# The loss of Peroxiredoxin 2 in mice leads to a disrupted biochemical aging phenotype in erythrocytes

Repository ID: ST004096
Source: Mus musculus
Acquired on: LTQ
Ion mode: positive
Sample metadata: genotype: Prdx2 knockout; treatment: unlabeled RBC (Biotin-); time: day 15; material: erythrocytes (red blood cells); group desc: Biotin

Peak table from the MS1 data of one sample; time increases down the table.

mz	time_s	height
312.8	227	5.0e4
300.0	227	3.9e4
292.0	227	2.2e4
282.0	227	1.6e4
407.9	227	1.4e4
266.0	227	1.3e4
428.5	227	1.3e4
293.1	227	1.2e4
432.6	227	1.2e4
294.1	227	1.1e4
410.3	228	3.8e4
289.9	228	2.9e4
326.4	228	2.0e4
281.1	228	1.7e4
335.2	228	1.7e4
291.1	228	1.4e4
101.1	228	5.8e4
163.1	228	4.7e4
284.1	228	1.7e4
336.3	228	1.2e4
346.2	228	2.4e4
132.2	228	2.2e4
345.2	228	1.8e4
247.1	228	1.2e4
376.0	229	7.4e4
411.3	229	7.1e4
361.2	229	5.8e4
383.3	229	4.4e4
360.2	229	3.8e4
362.2	229	2.6e4
382.2	229	2.5e4
381.2	229	2.2e4
384.3	229	2.0e4
359.3	229	1.9e4
375.1	229	1.7e4
363.2	229	1.4e4
320.1	229	1.3e4
469.0	229	1.1e4
445.3	230	5.6e4
319.1	230	2.5e4
162.1	230	2.2e4
452.3	230	4.3e4
436.7	230	1.7e4
454.7	230	1.6e4
434.2	230	1.4e4
393.1	230	1.3e4
428.0	230	1.1e4
392.1	230	2.0e4
443.7	230	1.8e4
277.9	230	1.5e4
125.2	231	1.5e4
458.3	231	1.5e4
331.0	231	1.3e4
394.4	232	7.2e4
329.9	232	3.2e4
243.1	232	1.6e4
144.2	232	1.4e4
408.8	232	1.7e4
467.3	233	5.0e4
467.9	233	1.1e4
474.4	233	4.8e4
810.5	233	2.2e4
465.8	233	1.6e4
719.1	233	1.3e4
592.4	233	1.2e4
410.9	234	4.1e4
294.0	234	1.1e4
335.1	234	1.3e4
336.0	234	1.2e4
341.1	234	1.1e4
343.8	234	1.1e4
426.1	235	3.4e4
242.1	235	3.4e4
312.0	235	1.9e4
489.3	236	4.3e4
211.1	236	4.2e4
480.9	236	2.2e4
264.1	236	1.7e4
408.3	236	1.4e4
306.1	236	1.2e4
479.1	236	1.1e4
496.3	237	3.4e4
305.1	237	1.8e4
414.1	237	1.2e4
480.3	237	1.1e4
320.9	237	8.2e4
326.2	237	4.2e4
304.1	237	3.7e4
322.0	237	3.4e4
291.2	237	1.6e4
402.2	237	1.5e4
325.2	237	7.1e4
303.1	237	6.3e4
300.1	237	3.3e4
317.3	237	2.8e4
244.1	237	2.6e4
625.9	237	2.4e4
323.2	237	2.2e4
603.1	237	2.0e4
386.2	237	1.9e4
404.1	237	1.8e4
624.9	237	1.5e4
387.2	237	1.3e4
604.9	237	1.2e4
718.1	237	1.1e4
318.1	238	7.8e4
310.1	238	1.6e4
221.2	238	2.9e4
262.1	238	2.2e4
409.0	238	1.9e4
398.0	238	1.2e4
190.1	239	7.3e4
471.1	239	6.1e4
218.0	239	5.4e4
222.0	239	4.7e4
511.4	239	4.5e4
191.1	239	3.7e4
518.4	239	4.6e4
227.1	239	3.5e4
186.1	239	8.6e4
245.1	239	2.4e4
170.1	240	3.4e4
419.2	240	2.6e4
253.1	240	1.4e4
805.2	240	1.2e4
366.3	240	1.0e4
805.7	240	1.6e4
333.1	240	1.6e4
520.2	240	1.5e4
230.1	241	2.9e4
334.0	241	1.2e4
164.1	241	5.7e4
533.5	241	3.0e4
296.1	241	1.7e4
332.0	241	1.5e4
126.2	241	1.1e4
540.4	241	3.7e4
810.5	243	1.9e4
408.2	243	1.2e4
412.9	243	1.7e4
476.2	243	1.4e4
555.3	244	2.9e4
562.2	244	3.3e4
312.2	245	4.4e4
453.4	245	1.2e4
577.5	245	3.7e4
329.2	245	2.0e4
314.1	245	1.7e4
478.1	245	1.7e4
584.5	246	3.2e4
242.1	246	2.6e4
316.0	246	1.8e4
413.3	246	1.1e4
139.1	246	2.3e4
155.1	247	3.4e4
332.2	247	1.7e4
260.0	247	1.8e4
250.1	247	1.6e4
356.2	248	3.7e4
599.3	248	3.0e4
355.3	248	1.4e4
606.6	248	1.6e4
122.2	248	1.1e4
351.2	248	1.1e4
270.0	249	4.5e4
287.0	249	2.4e4
259.1	249	1.9e4
286.1	249	2.1e4
420.2	249	1.7e4
414.1	249	1.2e4
402.5	249	1.5e4
628.5	250	2.6e4
368.2	250	1.3e4
363.1	250	1.3e4
362.2	250	1.1e4
369.2	250	1.1e4
326.2	250	1.7e4
328.2	250	1.3e4
804.8	250	1.0e4
411.9	251	5.0e4
331.1	251	2.2e4
575.0	251	1.6e4
255.0	251	3.6e4
405.4	251	3.4e4
605.0	251	2.1e4
434.9	251	1.2e4
611.9	251	1.1e4
194.2	251	6.8e4
253.3	251	4.1e4
226.1	251	3.7e4
133.1	251	2.8e4
404.5	251	1.8e4
309.0	251	1.3e4
643.6	251	1.2e4
650.3	251	1.1e4
611.4	251	1.1e4
390.1	252	1.7e4
113.2	252	1.1e4
315.2	252	3.0e4
392.0	252	1.6e4
339.1	252	1.3e4
450.0	253	1.3e4
449.6	253	2.3e4
249.2	253	1.8e4
429.2	254	1.2e4
663.9	254	1.2e4
489.9	254	1.1e4
376.4	254	1.1e4
671.8	254	4.1e4
372.9	254	2.8e4
672.7	254	2.7e4
469.1	254	1.8e4
346.2	254	1.8e4
433.1	254	1.4e4
447.1	254	1.1e4
671.3	255	3.8e4
694.4	255	1.3e4
427.5	255	1.1e4
310.1	255	1.2e4
357.2	255	1.1e4
355.2	256	3.5e4
810.1	256	1.5e4
377.1	256	1.5e4
489.7	256	1.2e4
666.2	256	5.4e4
479.1	256	2.7e4
478.1	256	1.3e4
484.1	256	1.3e4
483.4	256	1.2e4
453.3	256	1.1e4
468.0	256	1.1e4
157.2	257	4.4e4
266.1	257	1.3e4
389.4	257	1.8e4
290.1	257	1.4e4
521.1	258	1.6e4
498.3	258	1.5e4
494.2	258	1.3e4
493.4	258	1.3e4
403.1	258	1.1e4
411.5	258	7.0e4
315.1	258	3.2e4
494.9	258	1.7e4
327.1	258	1.3e4
372.2	258	1.1e4
454.9	258	1.1e4
826.1	258	7.9e4
811.0	258	7.4e4
104.2	258	4.5e4
410.4	258	4.2e4
359.2	258	3.4e4
331.1	258	2.7e4
271.1	258	2.6e4
431.3	258	2.6e4
159.1	258	2.4e4
433.3	258	2.3e4
294.1	258	1.9e4
524.0	258	1.9e4
333.2	258	1.9e4
375.2	258	1.8e4
140.2	258	1.8e4
495.8	258	1.6e4
429.3	258	1.5e4
277.1	258	1.4e4
321.4	258	1.2e4
342.1	258	1.2e4
449.2	258	1.2e4
302.3	259	5.0e4
330.0	259	3.7e4
508.4	259	2.9e4
303.4	259	2.7e4
392.1	259	1.6e4
946.3	259	1.2e4
393.5	259	2.2e4
326.5	259	1.4e4
823.9	259	1.0e4
512.9	260	1.5e4
476.8	260	1.5e4
309.2	260	1.2e4
406.1	260	1.1e4
523.1	260	2.9e4
413.3	260	1.4e4
409.9	261	3.2e4
445.3	261	2.5e4
307.0	261	1.7e4
314.3	261	4.1e4
537.9	261	2.3e4
542.7	261	2.0e4
477.3	261	1.6e4
362.0	261	1.6e4
805.5	261	1.2e4
448.2	262	2.1e4
542.3	262	1.7e4
393.2	262	1.3e4
117.2	262	2.0e4
537.0	262	1.2e4
557.2	263	1.8e4
554.1	263	1.4e4
813.0	263	1.2e4
567.1	264	2.4e4
341.2	264	1.1e4
411.1	264	6.8e4
810.3	264	2.7e4
571.8	264	2.7e4
393.5	264	2.3e4
105.1	264	2.2e4
248.1	264	2.2e4
581.8	265	3.7e4
305.2	265	1.7e4
321.0	265	1.4e4
618.2	265	1.2e4
398.1	265	1.1e4
303.2	265	1.1e4
387.3	265	3.2e4
576.1	265	1.3e4
336.1	265	1.1e4
411.8	266	5.0e4
174.1	266	5.0e4
382.1	266	4.9e4
338.1	266	3.5e4
409.4	266	2.7e4
281.1	266	2.5e4
383.2	266	2.4e4
302.9	266	1.3e4
454.1	266	5.1e4
596.6	266	2.8e4
601.2	266	1.5e4
523.9	266	1.4e4
263.1	266	1.3e4
329.2	266	3.0e4
596.3	266	1.7e4
597.2	266	1.7e4
594.0	266	1.1e4
231.0	267	4.5e4
328.2	267	2.0e4
613.1	267	1.3e4
804.8	267	1.1e4
611.1	267	3.3e4
605.4	267	1.4e4
426.1	268	7.6e4
431.2	268	3.9e4
413.2	268	2.0e4
614.7	268	1.5e4
620.1	268	1.1e4
447.2	268	1.1e4
456.2	268	1.1e4
348.2	268	1.9e4
288.1	268	1.8e4
630.6	268	1.4e4
353.3	268	1.2e4
352.2	268	1.2e4
347.2	269	4.3e4
408.5	269	2.0e4
346.1	269	1.7e4
626.4	269	1.1e4
486.2	269	1.5e4
629.3	269	1.1e4
220.0	269	5.3e4
836.2	269	1.0e4
321.3	269	1.0e4
192.1	270	4.2e4
470.2	270	3.4e4
249.1	270	2.1e4
475.3	270	1.8e4
495.8	270	1.6e4
404.2	270	1.1e4
445.2	270	1.0e4
403.9	271	1.4e4
504.1	271	2.5e4
507.0	271	1.4e4
310.0	271	1.1e4
411.1	272	6.0e4
684.3	272	1.2e4
410.2	272	2.7e4
514.0	272	2.4e4
377.1	272	2.1e4
517.7	272	1.1e4
520.3	272	1.1e4
399.2	272	4.6e4
529.0	272	4.4e4
270.1	272	3.7e4
409.2	272	2.8e4
290.1	272	2.3e4
291.2	272	2.2e4
292.2	272	1.7e4
699.1	272	1.5e4
476.3	272	1.2e4
512.1	272	1.1e4
236.0	273	4.6e4
539.9	273	4.0e4
714.0	273	1.6e4
311.1	273	1.2e4
233.2	274	3.8e4
384.3	274	1.6e4
538.2	274	1.1e4
551.2	274	2.4e4
337.0	274	1.5e4
728.6	274	1.5e4
210.1	275	7.3e4
267.3	275	4.6e4
